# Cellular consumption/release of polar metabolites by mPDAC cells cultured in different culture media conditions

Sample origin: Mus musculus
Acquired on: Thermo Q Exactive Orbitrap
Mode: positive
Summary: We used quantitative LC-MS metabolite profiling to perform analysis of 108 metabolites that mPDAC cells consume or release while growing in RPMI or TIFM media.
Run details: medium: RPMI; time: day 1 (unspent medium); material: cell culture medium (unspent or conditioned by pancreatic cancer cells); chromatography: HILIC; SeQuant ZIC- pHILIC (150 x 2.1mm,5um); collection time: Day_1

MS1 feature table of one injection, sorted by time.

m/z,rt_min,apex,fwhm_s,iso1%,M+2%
150.634,8.87,1.2e5,12,-,-
164.092,8.87,1.0e5,53,-,-
203.103,8.87,6.2e4,27,-,-
192.144,8.87,5.0e4,7,-,-
241.130,8.87,4.9e4,10,-,-
424.157,8.87,4.6e4,8,-,-
266.127,8.87,4.5e4,12,-,-
231.146,8.89,4.7e5,12,10,-
247.129,8.89,9.1e4,11,-,-
197.151,8.89,7.4e4,13,-,-
180.045,8.89,7.1e4,46,-,-
522.873,8.89,5.4e4,37,-,-
283.141,8.91,1.7e5,16,-,-
357.135,8.91,1.5e5,11,-,-
263.136,8.91,1.1e5,11,-,-
292.153,8.91,4.4e4,11,-,-
137.083,8.93,2.2e5,10,-,-
212.113,8.93,1.4e5,10,-,-
253.079,8.93,1.2e5,11,-,-
291.119,8.93,7.7e4,16,-,-
378.895,8.93,4.8e4,10,-,-
205.069,8.95,1.4e5,12,-,-
337.135,8.95,5.4e4,13,-,-
225.074,8.95,4.5e4,6,-,-
320.167,8.97,5.9e5,12,-,-
147.077,8.97,5.5e4,29,-,-
302.156,8.97,4.8e4,11,-,-
309.130,8.99,6.5e5,13,10,-
301.151,8.99,1.3e5,13,-,-
376.898,8.99,1.1e5,11,34,-
226.108,8.99,1.0e5,41,-,-
720.982,8.99,6.8e4,7,-,-
722.017,9.01,1.5e5,17,-,-
722.979,9.01,8.3e4,8,-,-
718.985,9.01,5.2e4,6,-,-
726.973,9.01,4.6e4,6,-,-
718.023,9.03,2.8e5,17,8,83
714.029,9.03,1.2e5,17,-,-
246.098,9.03,1.0e5,19,-,-
724.975,9.03,6.9e4,8,-,-
343.006,9.03,5.1e4,16,-,-
583.174,9.03,4.6e4,12,-,-
716.026,9.05,2.3e5,17,-,-
687.203,9.05,2.2e5,14,-,-
724.014,9.05,5.3e4,14,-,-
716.062,9.07,1.0e5,13,-,-
198.011,9.07,6.1e4,16,-,-
336.054,9.07,6.0e4,12,-,-
212.109,9.07,5.5e4,7,-,-
872.077,9.09,7.2e4,10,-,-
554.057,9.09,5.3e4,11,-,-
318.940,9.09,4.6e4,12,-,-
874.075,9.11,1.0e5,11,78,-
313.984,9.11,6.4e4,12,-,-
501.054,9.11,5.0e4,12,-,-
497.060,9.11,4.8e4,11,-,-
707.076,9.13,1.6e5,13,-,-
353.233,9.13,1.3e5,14,-,-
340.048,9.13,9.9e4,11,-,-
721.055,9.13,9.7e4,13,-,-
499.057,9.13,7.3e4,10,-,-
79.229,9.13,6.0e4,11,-,-
607.061,9.13,5.6e4,10,-,-
179.041,9.13,5.1e4,11,-,-
79.451,9.13,4.8e4,11,-,-
79.007,9.13,4.6e4,12,-,-
709.073,9.15,5.9e5,13,13,-
338.051,9.15,1.2e5,13,-,-
553.060,9.15,5.3e4,8,-,-
873.076,9.17,8.1e4,11,-,-
552.061,9.17,7.1e4,10,-,-
871.078,9.17,5.9e4,8,-,-
446.054,9.17,5.9e4,10,-,-
179.104,9.21,1.1e5,14,-,-
220.119,9.21,1.0e5,8,-,-
171.077,9.21,7.8e4,17,-,-
136.062,9.21,5.7e4,8,-,-
204.107,9.21,5.6e4,5,-,-
130.098,9.21,5.1e4,13,-,-
156.139,9.21,4.6e4,4,-,-
227.125,9.23,5.4e5,8,-,-
212.113,9.23,5.0e5,7,-,-
219.098,9.23,4.7e5,9,-,-
135.067,9.23,1.2e5,9,-,-
422.104,9.23,1.1e5,7,-,-
193.095,9.23,9.4e4,7,-,-
265.112,9.23,8.7e4,18,-,-
168.069,9.23,8.1e4,7,-,-
250.988,9.23,6.6e4,5,-,-
153.078,9.23,5.5e4,6,-,-
341.044,9.23,5.4e4,7,-,-
254.116,9.25,3.2e5,8,-,-
204.057,9.25,2.1e5,11,-,-
271.142,9.25,1.8e5,8,-,-
280.166,9.25,1.7e5,72,-,-
347.213,9.25,1.3e5,6,-,-
245.083,9.25,1.3e5,7,-,-
139.087,9.25,1.0e5,9,-,-
246.134,9.25,8.5e4,6,-,-
330.170,9.25,8.1e4,9,-,-
